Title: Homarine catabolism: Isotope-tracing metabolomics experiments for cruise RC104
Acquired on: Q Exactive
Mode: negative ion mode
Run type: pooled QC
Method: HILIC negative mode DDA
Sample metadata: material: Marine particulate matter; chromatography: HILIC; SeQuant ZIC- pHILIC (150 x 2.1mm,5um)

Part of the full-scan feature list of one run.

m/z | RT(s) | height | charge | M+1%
262.9117 | 1216 | 2.1e4 | - | -
146.0964 | 1216 | 1.7e4 | - | -
206.1621 | 1216 | 1.4e4 | - | -
212.1308 | 1217 | 3.3e4 | - | -
89.0131 | 1217 | 2.6e4 | - | -
212.1228 | 1217 | 1.8e4 | - | -
61.0020 | 1217 | 1.8e4 | - | -
168.0768 | 1217 | 1.8e4 | - | -
149.0345 | 1217 | 1.7e4 | - | -
168.0404 | 1217 | 1.5e4 | - | -
119.0350 | 1217 | 1.3e4 | - | -
120.0191 | 1219 | 3.4e4 | - | -
215.0819 | 1219 | 1.6e4 | - | -
184.0065 | 1219 | 1.6e4 | - | -
142.0399 | 1219 | 1.6e4 | - | -
115.0288 | 1219 | 1.4e4 | - | -
304.8863 | 1219 | 1.3e4 | - | -
146.0236 | 1220 | 3.1e4 | - | -
121.0281 | 1220 | 2.5e4 | - | -
271.9003 | 1220 | 1.9e4 | - | -
220.9440 | 1220 | 1.9e4 | - | -
125.0707 | 1220 | 1.7e4 | - | -
356.8936 | 1220 | 1.6e4 | - | -
212.2366 | 1220 | 1.4e4 | - | -
141.0002 | 1221 | 7.0e4 | - | -
212.0174 | 1221 | 3.4e4 | - | -
274.9087 | 1221 | 2.1e4 | - | -
296.8971 | 1221 | 2.0e4 | - | -
232.9643 | 1221 | 1.7e4 | - | -
208.9405 | 1221 | 1.4e4 | - | -
75.0074 | 1223 | 6.2e4 | - | -
69.0081 | 1223 | 4.5e4 | - | -
61.0201 | 1223 | 1.3e4 | - | -
98.9655 | 1224 | 6.6e4 | - | -
160.9532 | 1224 | 1.6e4 | - | -
94.9925 | 1225 | 1.5e4 | - | -
305.8961 | 1225 | 1.4e4 | - | -
135.0381 | 1226 | 1.7e4 | - | -
264.9103 | 1226 | 1.6e4 | - | -
84.0441 | 1226 | 1.4e4 | - | -
122.9663 | 1226 | 1.4e4 | - | -
199.9375 | 1226 | 1.3e4 | - | -
208.9490 | 1228 | 3.4e4 | - | -
123.0299 | 1228 | 1.6e4 | - | -
233.9337 | 1229 | 1.4e4 | - | -
157.0107 | 1231 | 1.8e4 | - | -
143.0351 | 1231 | 1.6e4 | - | -
147.0552 | 1231 | 1.3e4 | - | -
118.0398 | 1232 | 1.1e5 | - | -
175.0615 | 1232 | 8.2e4 | - | -
146.0348 | 1232 | 4.3e4 | - | -
61.0360 | 1232 | 3.7e4 | - | -
89.0131 | 1232 | 3.1e4 | - | -
158.0350 | 1232 | 2.1e4 | - | -
117.0445 | 1232 | 1.9e4 | - | -
182.0561 | 1232 | 1.7e4 | - | -
219.0882 | 1232 | 1.7e4 | - | -
94.0395 | 1232 | 1.6e4 | - | -
162.0298 | 1232 | 1.4e4 | - | -
122.0710 | 1232 | 1.4e4 | - | -
165.0182 | 1232 | 1.4e4 | - | -
254.4243 | 1232 | 1.3e4 | - | -
190.0725 | 1233 | 3.3e4 | - | -
115.0288 | 1233 | 2.1e4 | - | -
174.0775 | 1233 | 1.9e4 | - | -
217.0723 | 1233 | 1.8e4 | - | -
85.0030 | 1233 | 1.4e4 | - | -
194.9692 | 1233 | 1.4e4 | - | -
123.0381 | 1233 | 1.4e4 | - | -
230.1041 | 1233 | 1.3e4 | - | -
172.9693 | 1234 | 1.7e4 | - | -
176.0568 | 1234 | 1.6e4 | - | -
159.0302 | 1235 | 2.3e4 | - | -
135.0188 | 1235 | 2.1e4 | - | -
146.0541 | 1235 | 1.9e4 | - | -
126.0184 | 1235 | 1.8e4 | - | -
274.9444 | 1235 | 1.6e4 | - | -
172.0506 | 1235 | 1.5e4 | - | -
189.0409 | 1235 | 1.5e4 | - | -
93.0444 | 1235 | 1.3e4 | - | -
92.9660 | 1237 | 1.9e4 | - | -
271.9003 | 1237 | 1.6e4 | - | -
177.0408 | 1237 | 1.3e4 | - | -
215.0820 | 1238 | 1.8e4 | - | -
242.9214 | 1238 | 1.6e4 | - | -
97.0029 | 1238 | 1.6e4 | - | -
96.0441 | 1240 | 1.9e4 | - | -
109.0030 | 1240 | 1.3e4 | - | -
204.0881 | 1241 | 2.2e4 | - | -
200.0569 | 1241 | 1.7e4 | - | -
112.0503 | 1241 | 1.5e4 | - | -
191.9747 | 1243 | 7.7e4 | - | -
61.0168 | 1243 | 4.6e4 | - | -
211.2784 | 1243 | 4.4e4 | - | -
245.9133 | 1243 | 2.0e4 | - | -
183.0667 | 1243 | 1.7e4 | - | -
199.9376 | 1243 | 1.5e4 | - | -
61.1149 | 1244 | 7.9e4 | - | -
199.1695 | 1244 | 1.4e4 | - | -
212.3614 | 1244 | 1.3e4 | - | -
326.8749 | 1244 | 1.3e4 | - | -
123.6873 | 1244 | 1.3e4 | - | -
208.9491 | 1245 | 3.7e4 | - | -
274.9216 | 1245 | 1.3e4 | - | -
121.0282 | 1246 | 3.0e4 | - | -
225.0886 | 1246 | 1.3e4 | - | -
164.0567 | 1246 | 1.3e4 | - | -
61.0045 | 1246 | 1.3e4 | - | -
162.0774 | 1247 | 1.9e4 | - | -
257.9470 | 1247 | 1.8e4 | - | -
203.0568 | 1247 | 1.5e4 | - | -
211.0663 | 1247 | 1.3e4 | - | -
214.0800 | 1248 | 1.1e5 | - | -
158.0461 | 1248 | 1.9e4 | - | -
251.4220 | 1248 | 1.3e4 | - | -
160.0505 | 1250 | 5.5e4 | - | -
185.0824 | 1250 | 2.5e4 | - | -
262.9011 | 1250 | 1.7e4 | - | -
230.9540 | 1250 | 1.6e4 | - | -
265.9096 | 1250 | 1.3e4 | - | -
108.0441 | 1250 | 1.3e4 | - | -
241.9226 | 1251 | 2.6e4 | - | -
94.0397 | 1251 | 1.9e4 | - | -
158.0713 | 1251 | 1.6e4 | - | -
155.0451 | 1251 | 1.5e4 | - | -
127.0136 | 1251 | 1.4e4 | - | -
231.9673 | 1252 | 1.4e4 | - | -
314.8806 | 1252 | 1.3e4 | - | -
222.9141 | 1252 | 1.3e4 | - | -
61.0204 | 1252 | 1.3e4 | - | -
121.0281 | 1254 | 2.8e4 | - | -
316.9011 | 1254 | 1.7e4 | - | -
194.9691 | 1254 | 1.3e4 | - | -
61.1150 | 1255 | 9.1e4 | - | -
211.2788 | 1255 | 4.7e4 | - | -
104.0240 | 1255 | 2.6e4 | - | -
93.0445 | 1255 | 1.7e4 | - | -
212.9273 | 1255 | 1.4e4 | - | -
111.0550 | 1256 | 8.3e4 | - | -
190.0725 | 1258 | 3.6e4 | - | -
304.8858 | 1258 | 1.9e4 | - | -
283.8795 | 1258 | 1.4e4 | - | -
61.0014 | 1259 | 2.0e4 | - | -
242.4229 | 1260 | 1.7e4 | - | -
275.4091 | 1260 | 1.6e4 | - | -
157.0103 | 1260 | 1.4e4 | - | -
290.9220 | 1261 | 1.6e4 | - | -
83.9928 | 1261 | 1.5e4 | - | -
123.0300 | 1261 | 1.3e4 | - | -
121.0282 | 1263 | 2.4e4 | - | -
146.0964 | 1263 | 2.0e4 | - | -
228.9331 | 1263 | 1.8e4 | - | -
112.9979 | 1263 | 1.6e4 | - | -
239.9489 | 1263 | 1.4e4 | - | -
180.0768 | 1264 | 2.0e4 | - | -
167.0564 | 1264 | 1.6e4 | - | -
244.9248 | 1264 | 1.4e4 | - | -
115.0055 | 1264 | 1.3e4 | - | -
143.0702 | 1265 | 1.7e4 | - | -
183.0667 | 1265 | 1.5e4 | - | -
212.0263 | 1267 | 1.6e4 | - | -
280.9052 | 1268 | 2.2e4 | - | -
220.9158 | 1268 | 1.6e4 | - | -
61.0166 | 1269 | 5.3e4 | - | -
61.0019 | 1269 | 1.6e4 | - | -
194.9692 | 1269 | 1.5e4 | - | -
263.9114 | 1270 | 3.0e4 | 2 | 44
85.0030 | 1270 | 1.8e4 | - | -
192.0770 | 1270 | 1.6e4 | - | -
157.0105 | 1270 | 1.6e4 | - | -
208.9491 | 1271 | 4.3e4 | - | -
220.9439 | 1271 | 1.8e4 | - | -
254.9124 | 1271 | 1.8e4 | - | -
298.9030 | 1271 | 1.5e4 | - | -
272.9239 | 1273 | 4.5e4 | - | -
121.0280 | 1273 | 3.2e4 | - | -
61.0364 | 1273 | 1.6e4 | - | -
103.9976 | 1273 | 1.6e4 | - | -
211.9117 | 1276 | 2.4e4 | - | -
340.9160 | 1276 | 1.9e4 | - | -
102.9874 | 1276 | 1.7e4 | - | -
104.0241 | 1278 | 2.7e4 | - | -
146.0542 | 1278 | 2.0e4 | - | -
93.0445 | 1278 | 1.7e4 | - | -
112.0503 | 1278 | 1.4e4 | - | -
133.0508 | 1279 | 9.9e4 | - | -
174.0663 | 1279 | 3.5e4 | - | -
151.0614 | 1279 | 3.1e4 | - | -
176.0820 | 1279 | 1.8e4 | - | -
273.9248 | 1279 | 1.7e4 | - | -
124.0392 | 1279 | 1.6e4 | - | -
155.0451 | 1279 | 1.5e4 | - | -
185.0460 | 1279 | 1.4e4 | - | -
108.0442 | 1279 | 1.4e4 | - | -
144.0555 | 1281 | 5.7e4 | - | -
76.9867 | 1281 | 4.8e4 | - | -
157.0104 | 1281 | 1.6e4 | - | -
122.0235 | 1281 | 1.4e4 | - | -
274.9445 | 1281 | 1.4e4 | - | -
61.1149 | 1282 | 1.0e5 | - | -
212.8744 | 1282 | 5.4e4 | - | -
212.0173 | 1282 | 3.8e4 | - | -
168.0404 | 1282 | 2.6e4 | - | -
76.9967 | 1282 | 1.8e4 | - | -
106.0478 | 1282 | 1.6e4 | - | -
226.0726 | 1282 | 1.5e4 | - | -
152.0817 | 1282 | 1.5e4 | - | -
169.0509 | 1282 | 1.3e4 | - | -
133.0588 | 1283 | 2.7e4 | - | -
61.1149 | 1283 | 2.1e4 | - | -
61.0256 | 1283 | 2.1e4 | - | -
61.0036 | 1283 | 1.8e4 | - | -
255.4129 | 1283 | 1.3e4 | - | -
123.0381 | 1283 | 1.3e4 | - | -
141.0002 | 1284 | 7.2e4 | - | -
212.0252 | 1284 | 2.0e4 | - | -
124.0585 | 1284 | 1.3e4 | - | -
211.2784 | 1286 | 5.7e4 | - | -
150.9583 | 1286 | 4.8e4 | - | -
212.1309 | 1286 | 4.0e4 | - | -
61.0184 | 1286 | 4.0e4 | - | -
203.9281 | 1286 | 2.3e4 | - | -
288.9577 | 1286 | 2.2e4 | - | -
262.9116 | 1286 | 1.8e4 | - | -
143.0702 | 1286 | 1.3e4 | - | -
61.1150 | 1287 | 1.1e5 | - | -
61.0167 | 1287 | 6.4e4 | - | -
61.0204 | 1287 | 1.7e4 | - | -
225.0886 | 1287 | 1.5e4 | - | -
233.9338 | 1287 | 1.4e4 | - | -
121.0282 | 1290 | 3.4e4 | - | -
261.9128 | 1290 | 2.5e4 | 2 | 47
135.0381 | 1290 | 1.8e4 | - | -
157.0106 | 1290 | 1.8e4 | - | -
274.9088 | 1291 | 2.3e4 | - | -
199.1695 | 1291 | 1.5e4 | - | -
196.0621 | 1291 | 1.4e4 | - | -
61.0360 | 1292 | 4.7e4 | - | -
245.9133 | 1292 | 3.0e4 | - | -
87.0186 | 1292 | 2.7e4 | - | -
262.9012 | 1292 | 1.9e4 | - | -
212.3616 | 1292 | 1.5e4 | - | -
185.0460 | 1292 | 1.3e4 | - | -
215.0820 | 1293 | 1.8e4 | - | -
61.0047 | 1293 | 1.5e4 | - | -
237.1238 | 1293 | 1.4e4 | - | -
194.9692 | 1293 | 1.4e4 | - | -
121.0588 | 1293 | 1.3e4 | - | -
264.9102 | 1295 | 1.7e4 | - | -
176.0568 | 1295 | 1.5e4 | - | -
168.0768 | 1295 | 1.5e4 | - | -
356.8937 | 1295 | 1.4e4 | - | -
211.0618 | 1295 | 1.3e4 | - | -
265.9095 | 1296 | 1.8e4 | - | -
115.0289 | 1297 | 1.9e4 | - | -
136.9483 | 1297 | 1.3e4 | - | -
134.9847 | 1299 | 1.4e4 | - | -
92.9660 | 1299 | 1.3e4 | - | -
61.0364 | 1300 | 2.4e4 | - | -
232.9640 | 1300 | 1.4e4 | - | -
314.8806 | 1300 | 1.3e4 | - | -
212.1311 | 1301 | 3.3e4 | - | -
61.9980 | 1301 | 3.0e4 | - | -
212.1230 | 1301 | 1.7e4 | - | -
61.1149 | 1302 | 9.1e4 | - | -
171.1381 | 1302 | 1.9e4 | - | -
122.9663 | 1302 | 1.4e4 | - | -
211.2791 | 1304 | 4.2e4 | - | -
156.9073 | 1304 | 2.3e4 | - | -
242.9213 | 1304 | 1.9e4 | - | -
232.9237 | 1305 | 2.2e4 | - | -
177.0408 | 1305 | 2.2e4 | - | -
316.9009 | 1305 | 1.7e4 | - | -
148.0617 | 1305 | 1.7e4 | - | -
200.0569 | 1305 | 1.7e4 | - | -
296.8974 | 1305 | 1.3e4 | - | -
212.0939 | 1306 | 8.5e4 | - | -
250.9218 | 1306 | 2.6e4 | - | -
194.9692 | 1306 | 1.7e4 | - | -
214.0803 | 1308 | 1.1e5 | - | -
230.9667 | 1308 | 3.1e4 | - | -
243.0996 | 1308 | 1.8e4 | - | -
143.0450 | 1308 | 1.3e4 | - | -
262.4134 | 1309 | 1.6e4 | - | -
220.9158 | 1310 | 1.7e4 | - | -
304.8863 | 1310 | 1.6e4 | - | -
192.0770 | 1310 | 1.4e4 | - | -
203.0930 | 1311 | 2.2e4 | - | -
122.0235 | 1311 | 1.6e4 | - | -
157.0106 | 1313 | 2.2e4 | - | -
127.0136 | 1313 | 1.5e4 | - | -
164.0649 | 1313 | 1.4e4 | - | -
93.0081 | 1314 | 9.3e4 | - | -
173.0823 | 1314 | 4.1e4 | - | -
94.0033 | 1314 | 3.8e4 | - | -
232.0835 | 1314 | 2.0e4 | - | -
97.0030 | 1314 | 2.0e4 | - | -
153.0658 | 1314 | 1.7e4 | - | -
168.0768 | 1314 | 1.6e4 | - | -
139.0613 | 1314 | 1.6e4 | - | -
217.0723 | 1314 | 1.5e4 | - | -
138.9132 | 1314 | 1.4e4 | - | -
155.0353 | 1314 | 1.3e4 | - | -
202.0726 | 1316 | 5.4e4 | - | -
117.0194 | 1316 | 4.6e4 | - | -
107.0367 | 1316 | 2.5e4 | - | -
137.0708 | 1316 | 2.0e4 | - | -
256.2359 | 1316 | 1.8e4 | - | -
93.0274 | 1316 | 1.7e4 | - | -
112.0027 | 1316 | 1.6e4 | - | -
153.0294 | 1316 | 1.6e4 | - | -
264.4119 | 1316 | 1.4e4 | - | -
212.1324 | 1317 | 2.8e4 | - | -
225.0886 | 1317 | 1.5e4 | - | -
164.0567 | 1317 | 1.4e4 | - | -
235.1208 | 1317 | 1.4e4 | - | -
203.9280 | 1318 | 1.4e4 | - | -
211.0664 | 1319 | 1.4e4 | - | -
155.0451 | 1322 | 2.2e4 | - | -
156.0404 | 1322 | 1.9e4 | - | -
102.0183 | 1322 | 1.3e4 | - | -
61.1149 | 1323 | 9.6e4 | - | -
211.2791 | 1323 | 4.5e4 | - | -
254.9127 | 1323 | 2.2e4 | - | -
251.9205 | 1323 | 1.4e4 | - | -
192.9754 | 1323 | 1.3e4 | - | -
136.9782 | 1326 | 1.5e4 | - | -
266.9199 | 1326 | 1.3e4 | - | -
141.0002 | 1328 | 6.2e4 | - | -
230.1042 | 1328 | 2.2e4 | - | -
242.4232 | 1328 | 1.7e4 | - | -
199.0619 | 1328 | 1.5e4 | - | -
61.0163 | 1330 | 4.9e4 | - | -
154.0611 | 1330 | 3.0e4 | - | -
114.9850 | 1330 | 1.8e4 | - | -
61.0139 | 1330 | 1.7e4 | - | -
218.0679 | 1330 | 1.7e4 | - | -
146.0461 | 1330 | 1.6e4 | - | -
218.1042 | 1330 | 1.4e4 | - | -
138.9132 | 1330 | 1.4e4 | - | -
61.0167 | 1331 | 4.6e4 | - | -
208.9491 | 1331 | 3.3e4 | - | -
98.9477 | 1331 | 1.7e4 | - | -
71.0125 | 1331 | 1.6e4 | - | -
118.0034 | 1331 | 1.5e4 | - | -
274.9089 | 1332 | 2.0e4 | - | -
121.0588 | 1333 | 1.6e4 | - | -
96.0190 | 1333 | 1.4e4 | - | -
356.8937 | 1333 | 1.3e4 | - | -
157.0107 | 1335 | 1.8e4 | - | -
171.1381 | 1335 | 1.7e4 | - | -
72.9918 | 1336 | 3.3e4 | - | -
122.0711 | 1336 | 2.0e4 | - | -
124.0140 | 1336 | 1.8e4 | - | -
189.0409 | 1336 | 1.6e4 | - | -
132.0384 | 1336 | 1.6e4 | - | -
274.9216 | 1336 | 1.4e4 | - | -
241.0838 | 1336 | 1.4e4 | - | -
126.0660 | 1336 | 1.4e4 | - | -
215.0820 | 1336 | 1.4e4 | - | -
250.9626 | 1336 | 1.3e4 | - | -
220.0833 | 1336 | 1.3e4 | - | -
76.9967 | 1336 | 1.3e4 | - | -
61.0164 | 1337 | 4.6e4 | - | -
212.0167 | 1337 | 3.2e4 | - | -
250.9219 | 1337 | 2.4e4 | - | -
228.9331 | 1337 | 1.6e4 | - | -
211.9114 | 1339 | 2.3e4 | - | -
61.0168 | 1340 | 7.0e4 | - | -
143.0351 | 1340 | 1.9e4 | - | -
212.2366 | 1340 | 1.5e4 | - | -
212.0939 | 1341 | 1.0e5 | - | -
243.0995 | 1341 | 2.2e4 | - | -
210.0777 | 1341 | 1.9e4 | - | -
226.0726 | 1341 | 1.6e4 | - | -
192.0771 | 1341 | 1.3e4 | - | -
61.0364 | 1343 | 2.4e4 | - | -
256.2360 | 1343 | 1.4e4 | - | -
340.9161 | 1345 | 1.4e4 | - | -
214.0805 | 1346 | 1.1e5 | - | -
212.0184 | 1346 | 3.0e4 | - | -
253.9019 | 1348 | 1.5e4 | - | -
212.0255 | 1349 | 1.7e4 | - | -
199.1694 | 1349 | 1.7e4 | - | -
262.9118 | 1349 | 1.3e4 | - | -
61.9981 | 1351 | 2.8e4 | - | -
106.0476 | 1351 | 2.0e4 | - | -
121.0031 | 1351 | 1.6e4 | - | -
146.0461 | 1351 | 1.5e4 | - | -
322.9181 | 1351 | 1.3e4 | - | -
157.0106 | 1353 | 2.0e4 | - | -
164.0567 | 1353 | 1.9e4 | - | -
164.0648 | 1353 | 1.8e4 | - | -
232.9641 | 1353 | 1.4e4 | - | -
262.9012 | 1354 | 2.2e4 | - | -
194.0562 | 1354 | 1.8e4 | - | -
167.0451 | 1354 | 1.8e4 | - | -
143.0449 | 1354 | 1.5e4 | - | -
242.4233 | 1356 | 1.3e4 | - | -
165.0407 | 1357 | 2.2e4 | - | -
